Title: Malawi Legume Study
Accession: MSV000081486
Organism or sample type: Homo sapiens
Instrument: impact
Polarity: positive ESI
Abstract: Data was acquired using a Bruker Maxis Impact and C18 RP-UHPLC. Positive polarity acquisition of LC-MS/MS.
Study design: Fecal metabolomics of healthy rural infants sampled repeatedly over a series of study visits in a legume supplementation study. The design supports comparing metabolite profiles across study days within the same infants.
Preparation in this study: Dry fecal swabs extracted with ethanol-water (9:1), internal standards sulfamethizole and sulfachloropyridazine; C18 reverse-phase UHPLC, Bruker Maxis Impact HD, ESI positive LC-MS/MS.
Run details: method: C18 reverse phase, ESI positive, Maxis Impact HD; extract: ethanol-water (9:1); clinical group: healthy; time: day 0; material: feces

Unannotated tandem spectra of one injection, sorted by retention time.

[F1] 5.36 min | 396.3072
```text
93.068: 10
169.105: 12
175.089: 11
229.920: 9
235.132: 9
250.122: 9
258.928: 8
281.098: 8
292.161: 8
301.886: 10
307.177: 9
328.950: 8
337.236: 9
338.102: 8
339.018: 8
342.027: 9
351.134: 12
356.054: 9
374.968: 10
379.314: 12
394.297: 43
396.310: 100
```

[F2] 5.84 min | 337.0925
```text
81.033: 65
121.026: 68
161.002: 55
173.011: 100
208.134: 42
231.123: 55
235.250: 60
256.109: 48
262.996: 62
269.112: 55
282.943: 62
318.176: 40
332.909: 60
335.176: 48
```

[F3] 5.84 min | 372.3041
```text
85.027: 100
95.080: 28
136.922: 23
165.055: 29
166.005: 27
166.038: 20
185.946: 20
213.217: 54
222.031: 26
229.919: 39
235.031: 24
248.889: 28
299.189: 28
309.955: 22
313.165: 19
313.242: 22
339.205: 19
347.985: 26
349.009: 38
350.269: 34
359.999: 34
370.290: 47
```

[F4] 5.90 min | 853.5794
```text
174.021: 8
185.955: 10
284.281: 10
287.905: 9
318.687: 11
327.040: 13
374.373: 8
424.330: 8
433.060: 9
455.231: 9
547.030: 8
581.041: 9
595.641: 8
676.042: 16
723.972: 12
756.992: 8
782.982: 8
811.049: 16
829.030: 8
846.786: 8
851.691: 10
853.582: 100
```

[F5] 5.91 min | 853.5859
```text
98.988: 5
118.000: 4
120.078: 4
273.152: 4
275.051: 3
382.212: 3
384.220: 4
439.200: 4
467.151: 4
499.200: 3
517.029: 3
520.128: 3
527.866: 3
582.983: 4
600.828: 5
693.004: 3
808.518: 3
834.043: 4
849.629: 3
850.532: 3
851.626: 3
853.587: 100
```

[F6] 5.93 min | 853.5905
```text
86.096: 3
142.935: 3
181.022: 3
353.123: 3
377.991: 3
388.772: 3
406.920: 3
421.237: 3
467.199: 3
477.238: 3
490.255: 3
491.093: 3
493.519: 3
551.036: 3
552.905: 3
588.543: 3
604.194: 3
651.681: 4
742.554: 4
749.562: 3
777.044: 5
853.588: 100
```

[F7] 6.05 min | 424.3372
```text
85.030: 47
111.076: 7
117.017: 6
121.064: 7
172.077: 9
196.074: 7
263.197: 7
269.045: 9
318.312: 7
331.215: 7
350.248: 7
355.210: 9
357.192: 8
365.285: 8
385.181: 7
400.958: 7
403.003: 9
406.243: 6
417.229: 8
421.801: 8
422.247: 7
424.342: 100
```

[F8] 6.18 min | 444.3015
```text
78.006: 51
117.085: 62
136.104: 44
151.075: 42
175.129: 35
185.055: 38
204.155: 51
221.033: 33
233.171: 67
236.069: 36
251.187: 42
291.214: 38
324.333: 65
326.936: 62
342.245: 35
390.121: 40
393.043: 58
395.301: 42
416.012: 60
441.760: 71
442.260: 38
444.296: 100
```

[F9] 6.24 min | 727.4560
```text
201.001: 3
242.285: 4
254.991: 3
265.118: 3
272.163: 3
288.161: 5
356.026: 4
366.892: 3
384.163: 3
484.310: 3
495.277: 3
512.267: 3
520.953: 3
555.282: 3
575.265: 3
611.125: 3
641.319: 4
666.481: 3
667.628: 3
677.101: 3
723.497: 5
727.463: 100
```

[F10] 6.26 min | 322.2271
```text
85.101: 5
95.086: 3
97.101: 2
99.022: 2
112.028: 26
113.031: 3
121.033: 16
131.003: 9
149.012: 12
167.029: 3
211.202: 3
217.127: 67
223.049: 14
224.055: 3
226.133: 5
267.164: 4
285.173: 5
285.249: 2
303.141: 3
303.183: 22
304.184: 2
322.227: 100
```

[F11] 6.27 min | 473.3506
```text
85.102: 2
109.099: 2
112.029: 13
121.034: 2
123.032: 2
131.004: 3
149.010: 5
217.129: 21
223.049: 8
285.161: 2
285.172: 2
303.186: 8
321.191: 3
322.228: 100
322.729: 32
323.231: 10
323.727: 2
324.218: 2
359.211: 6
360.207: 1
377.219: 3
473.350: 5
```

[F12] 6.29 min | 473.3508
```text
81.068: 4
97.103: 6
105.072: 3
112.028: 18
119.022: 6
121.033: 4
130.996: 4
149.014: 5
167.021: 3
217.131: 8
223.049: 4
297.995: 6
303.183: 5
304.187: 5
322.227: 100
322.731: 20
323.232: 7
325.205: 4
328.116: 3
359.209: 8
366.146: 4
377.225: 5
```

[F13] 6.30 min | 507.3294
```text
94.089: 2
119.061: 2
142.028: 2
146.095: 1
156.077: 1
287.141: 2
303.183: 2
345.126: 1
346.789: 2
355.219: 1
356.228: 2
357.720: 1
367.293: 2
417.213: 2
421.225: 2
427.479: 2
432.754: 2
461.268: 2
484.986: 2
492.202: 2
505.326: 2
507.329: 100
```

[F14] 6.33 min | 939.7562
```text
321.211: 12
322.216: 2
339.221: 49
340.223: 10
341.229: 1
345.196: 1
345.237: 7
357.232: 53
358.238: 9
360.236: 1
361.222: 2
362.238: 1
375.189: 1
375.243: 26
376.247: 5
377.244: 2
639.489: 100
640.406: 1
640.492: 35
641.489: 8
642.487: 2
643.486: 1
```

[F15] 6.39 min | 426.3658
```text
81.071: 7
85.030: 38
96.019: 8
109.101: 7
115.014: 7
115.079: 7
156.143: 9
250.120: 12
261.024: 8
263.930: 8
269.167: 8
303.188: 13
317.173: 8
321.202: 8
346.353: 7
355.222: 10
357.235: 8
367.294: 10
368.785: 8
381.336: 7
424.343: 12
426.361: 100
```

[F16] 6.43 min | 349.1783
```text
85.099: 5
112.029: 6
149.010: 4
187.143: 5
194.949: 7
199.133: 6
226.987: 5
256.968: 5
266.999: 6
287.896: 6
303.177: 5
305.877: 5
333.346: 4
347.119: 4
347.163: 5
347.260: 4
349.175: 100
```

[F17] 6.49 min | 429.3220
```text
80.952: 6
85.030: 10
111.118: 5
165.095: 7
224.935: 6
249.253: 4
254.945: 6
304.979: 6
311.192: 7
318.003: 5
329.163: 5
339.222: 5
349.222: 5
355.223: 7
356.221: 8
401.050: 5
407.962: 7
421.986: 6
426.363: 8
427.305: 9
427.358: 42
429.322: 100
```

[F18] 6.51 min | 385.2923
```text
84.081: 10
123.121: 6
201.168: 8
209.124: 6
220.965: 9
227.133: 6
237.121: 8
241.102: 7
246.996: 8
247.214: 6
265.157: 7
316.944: 6
317.016: 6
318.000: 6
324.319: 18
328.988: 10
350.991: 10
358.160: 10
383.179: 11
385.292: 100
```

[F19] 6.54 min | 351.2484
```text
95.015: 7
137.056: 8
150.017: 6
151.096: 8
155.180: 6
184.041: 9
184.074: 8
213.115: 11
260.978: 6
291.232: 11
308.906: 7
331.302: 6
333.145: 6
335.333: 9
349.183: 7
349.241: 8
349.291: 14
351.251: 100
```

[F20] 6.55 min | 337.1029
```text
82.944: 5
151.117: 7
154.020: 4
189.866: 7
213.094: 4
223.131: 5
225.982: 4
264.090: 3
291.110: 4
297.941: 7
298.131: 5
333.906: 3
335.313: 4
337.106: 100
```

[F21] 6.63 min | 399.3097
```text
85.022: 3
119.082: 5
130.085: 4
199.074: 3
211.145: 3
212.116: 3
229.148: 4
261.917: 4
263.793: 3
264.063: 3
270.113: 3
281.168: 3
310.862: 3
311.204: 6
341.245: 4
351.941: 4
353.176: 3
355.239: 4
366.095: 3
371.084: 4
386.701: 3
399.311: 100
```

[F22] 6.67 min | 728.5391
```text
112.024: 1
131.003: 2
206.121: 2
243.144: 5
337.203: 6
338.216: 1
355.208: 1
374.162: 1
374.189: 1
374.259: 41
374.763: 22
375.263: 6
376.252: 1
377.268: 100
378.276: 10
379.288: 2
393.228: 1
551.402: 13
551.897: 12
552.403: 5
552.905: 2
553.408: 1
```

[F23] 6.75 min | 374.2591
```text
84.090: 4
95.083: 4
123.122: 5
126.133: 3
131.002: 4
135.115: 6
149.016: 5
150.012: 4
151.151: 5
167.009: 3
167.024: 4
175.153: 5
186.062: 3
197.125: 7
216.929: 3
243.073: 4
264.242: 5
319.200: 6
337.211: 37
338.212: 10
355.214: 3
374.258: 100
```

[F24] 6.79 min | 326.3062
```text
77.008: 9
83.081: 8
86.099: 8
91.053: 5
129.039: 9
134.068: 6
152.149: 7
186.222: 8
194.957: 5
195.069: 6
240.271: 5
269.017: 5
303.174: 5
308.307: 5
309.282: 7
317.182: 7
324.322: 5
326.310: 100
```

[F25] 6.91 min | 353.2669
```text
76.026: 2
77.007: 3
90.971: 2
112.031: 2
114.150: 2
117.073: 2
121.033: 2
149.080: 2
183.156: 2
184.066: 2
205.017: 2
209.122: 2
223.055: 2
231.147: 3
232.147: 2
234.182: 2
314.306: 2
331.302: 8
333.200: 2
351.177: 3
351.267: 11
353.265: 100
```

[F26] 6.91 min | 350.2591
```text
82.945: 2
85.102: 7
99.023: 4
112.030: 25
121.034: 11
131.001: 12
149.011: 6
180.182: 2
209.068: 2
212.135: 2
223.045: 20
224.997: 2
231.106: 3
231.143: 41
301.121: 4
313.202: 8
313.268: 5
314.282: 4
331.168: 3
331.214: 17
343.282: 2
350.259: 100
```

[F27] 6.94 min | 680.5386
```text
112.029: 2
223.049: 1
231.144: 4
331.216: 2
350.259: 12
350.762: 5
351.262: 1
353.267: 100
354.270: 14
515.399: 8
515.902: 5
516.404: 2
```

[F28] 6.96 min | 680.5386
```text
112.029: 2
223.050: 1
231.143: 5
331.217: 2
350.259: 13
350.762: 7
351.261: 2
353.267: 100
354.270: 12
515.397: 7
515.900: 6
516.404: 2
```

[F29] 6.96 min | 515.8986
```text
83.088: 3
95.088: 4
112.025: 18
131.004: 3
149.014: 5
223.050: 14
231.145: 11
233.146: 3
239.237: 5
313.206: 9
331.219: 16
332.218: 6
341.293: 2
350.185: 3
350.260: 100
350.722: 3
350.760: 43
351.261: 12
351.757: 6
352.757: 3
387.241: 4
391.250: 3
```

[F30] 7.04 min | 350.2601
```text
85.102: 5
86.105: 2
144.996: 2
149.011: 6
209.030: 2
223.051: 5
231.146: 9
239.239: 12
247.054: 2
276.182: 3
287.013: 2
287.173: 2
313.203: 6
313.268: 6
313.880: 2
314.209: 3
314.275: 2
331.050: 2
331.204: 7
331.293: 3
346.955: 2
350.259: 100
```

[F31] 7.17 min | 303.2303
```text
95.085: 6
135.118: 4
161.104: 4
177.161: 7
180.869: 4
181.125: 6
285.294: 4
301.138: 4
303.227: 100
```

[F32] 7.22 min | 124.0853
```text
84.960: 5
115.961: 5
116.972: 5
124.087: 100
```

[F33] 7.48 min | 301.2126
```text
81.069: 6
86.103: 8
96.093: 10
117.090: 11
151.055: 11
152.156: 5
179.095: 5
189.163: 7
216.996: 7
240.242: 13
255.219: 6
258.250: 26
259.257: 18
261.090: 7
281.251: 6
282.274: 6
299.251: 9
301.213: 100
```

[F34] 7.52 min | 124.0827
```text
97.074: 4
116.970: 3
124.086: 100
```

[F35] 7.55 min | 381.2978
```text
109.096: 4
121.104: 4
137.057: 5
147.016: 4
155.004: 5
171.003: 6
172.981: 4
173.015: 4
174.936: 4
174.990: 9
181.050: 11
189.006: 5
198.997: 4
203.024: 13
253.073: 8
338.340: 8
339.184: 14
342.919: 5
357.187: 5
359.188: 8
364.269: 4
381.296: 100
```

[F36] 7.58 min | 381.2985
```text
140.983: 2
167.022: 2
167.041: 2
174.988: 4
176.985: 3
185.014: 3
189.004: 5
191.005: 3
199.029: 3
203.024: 3
209.087: 3
273.098: 2
337.168: 5
338.346: 2
339.180: 7
341.186: 2
343.120: 2
357.196: 11
358.196: 3
359.188: 7
379.288: 2
381.298: 100
```

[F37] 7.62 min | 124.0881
```text
80.054: 4
116.972: 7
124.087: 100
```

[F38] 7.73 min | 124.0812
```text
107.060: 96
116.973: 100
```

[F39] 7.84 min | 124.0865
```text
123.056: 6
123.092: 17
124.056: 3
124.086: 100
```

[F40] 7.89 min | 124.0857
```text
84.044: 2
110.962: 2
124.086: 100
```

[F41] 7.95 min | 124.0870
```text
123.094: 11
123.925: 5
123.990: 5
124.039: 3
124.087: 100
```

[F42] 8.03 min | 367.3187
```text
80.948: 4
95.092: 5
137.058: 5
175.109: 6
298.196: 5
299.161: 6
308.144: 4
323.235: 4
331.268: 7
364.271: 9
365.055: 4
365.132: 30
367.316: 100
```

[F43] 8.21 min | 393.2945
```text
85.102: 3
107.967: 5
111.119: 5
113.133: 7
121.034: 5
149.023: 100
150.012: 4
167.036: 11
167.070: 3
169.032: 4
185.068: 4
185.891: 5
189.010: 4
190.906: 4
233.226: 3
264.270: 3
324.897: 3
346.791: 7
369.982: 6
373.243: 3
393.294: 34
```

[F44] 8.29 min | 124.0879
```text
74.941: 3
83.058: 4
101.948: 3
115.968: 5
116.970: 2
124.087: 100
```

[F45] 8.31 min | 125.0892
```text
84.058: 85
85.075: 59
115.965: 95
116.965: 100
```

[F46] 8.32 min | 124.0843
```text
83.059: 4
124.086: 100
```

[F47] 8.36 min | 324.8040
```text
97.102: 4
140.957: 5
158.971: 7
174.983: 5
184.890: 12
190.056: 4
190.899: 4
201.100: 4
233.891: 4
238.881: 4
255.905: 4
261.897: 11
266.275: 5
269.028: 4
283.175: 4
284.294: 100
285.299: 14
305.224: 4
310.308: 7
323.136: 5
323.191: 6
323.255: 5
```

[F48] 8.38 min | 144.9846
```text
85.042: 5
103.953: 3
117.983: 7
121.965: 100
123.956: 7
126.053: 4
131.962: 13
144.981: 33
```

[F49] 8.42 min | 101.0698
```text
98.009: 10
101.070: 100
```

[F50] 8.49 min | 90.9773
```text
79.000: 38
79.998: 49
88.003: 100
89.003: 55
```

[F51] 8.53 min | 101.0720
```text
83.087: 16
99.007: 7
101.071: 100
```

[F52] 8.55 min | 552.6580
```text
101.071: 3
137.075: 2
142.942: 3
190.902: 4
195.206: 3
225.051: 3
270.320: 3
280.265: 3
284.824: 3
298.352: 8
342.770: 3
367.045: 2
491.166: 2
507.095: 3
517.132: 2
546.137: 2
547.932: 2
549.440: 2
550.557: 7
550.627: 100
550.732: 3
551.032: 3
```

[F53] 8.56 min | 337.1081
```text
82.946: 64
95.082: 100
111.090: 100
132.986: 67
135.118: 64
157.116: 73
186.873: 82
199.037: 64
202.970: 64
239.133: 55
242.838: 67
303.311: 76
308.887: 52
318.147: 55
```

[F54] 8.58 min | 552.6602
```text
80.950: 7
81.032: 3
146.112: 4
162.903: 4
184.889: 8
190.900: 3
192.030: 3
192.176: 3
215.139: 3
284.816: 3
298.342: 14
300.367: 3
313.273: 4
350.804: 3
384.741: 4
430.735: 3
526.996: 3
549.452: 6
549.585: 4
550.482: 7
550.550: 6
550.628: 100
```

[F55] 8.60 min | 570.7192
```text
121.098: 14
173.131: 12
184.888: 22
190.900: 22
211.034: 15
247.155: 14
248.961: 19
258.822: 13
284.300: 16
284.791: 12
303.938: 12
310.314: 16
342.779: 16
359.864: 12
368.767: 11
372.175: 14
399.734: 13
445.255: 13
449.192: 16
545.222: 20
568.574: 37
570.720: 100
```

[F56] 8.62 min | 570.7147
```text
81.037: 8
111.118: 6
141.072: 5
171.097: 5
178.885: 7
194.024: 5
198.129: 6
247.839: 6
336.930: 12
377.264: 7
387.777: 8
430.309: 9
431.857: 5
434.786: 5
461.283: 10
500.976: 7
504.669: 6
516.166: 5
553.388: 7
556.285: 9
568.583: 6
570.719: 100
```

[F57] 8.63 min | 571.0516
```text
82.036: 5
90.976: 4
117.091: 4
175.134: 4
267.116: 4
267.173: 5
282.807: 4
284.813: 5
300.289: 4
346.787: 9
401.105: 5
433.034: 5
476.011: 5
502.909: 4
516.415: 5
522.213: 6
531.207: 4
533.147: 5
563.393: 5
568.566: 8
569.458: 5
571.057: 100
```

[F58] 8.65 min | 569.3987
```text
90.974: 52
141.076: 52
153.960: 64
170.959: 68
175.123: 89
175.992: 61
200.909: 52
247.835: 82
255.149: 59
273.181: 98
283.289: 57
284.817: 52
318.839: 77
330.345: 75
333.030: 57
340.021: 55
418.356: 75
473.184: 55
515.482: 70
526.931: 100
561.655: 64
567.421: 61
```

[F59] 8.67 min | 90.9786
```text
78.990: 39
88.005: 100
88.025: 33
```

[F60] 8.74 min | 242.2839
```text
85.104: 7
114.946: 6
138.908: 7
150.121: 5
160.058: 8
184.890: 21
189.120: 4
202.890: 5
242.282: 100
```

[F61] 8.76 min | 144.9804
```text
117.978: 3
119.979: 1
121.966: 100
122.983: 2
123.957: 5
126.955: 1
131.944: 3
131.963: 15
144.982: 18
```

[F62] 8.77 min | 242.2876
```text
81.072: 5
82.948: 7
85.102: 6
97.066: 12
185.899: 6
242.284: 100
```

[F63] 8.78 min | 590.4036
```text
140.069: 7
157.101: 4
158.958: 5
184.887: 6
215.106: 5
233.188: 4
284.816: 7
294.932: 4
318.880: 5
346.772: 4
352.796: 8
420.789: 8
425.251: 4
529.498: 5
566.991: 5
583.101: 7
587.480: 12
587.549: 84
588.059: 5
588.393: 9
588.558: 47
590.400: 100
```
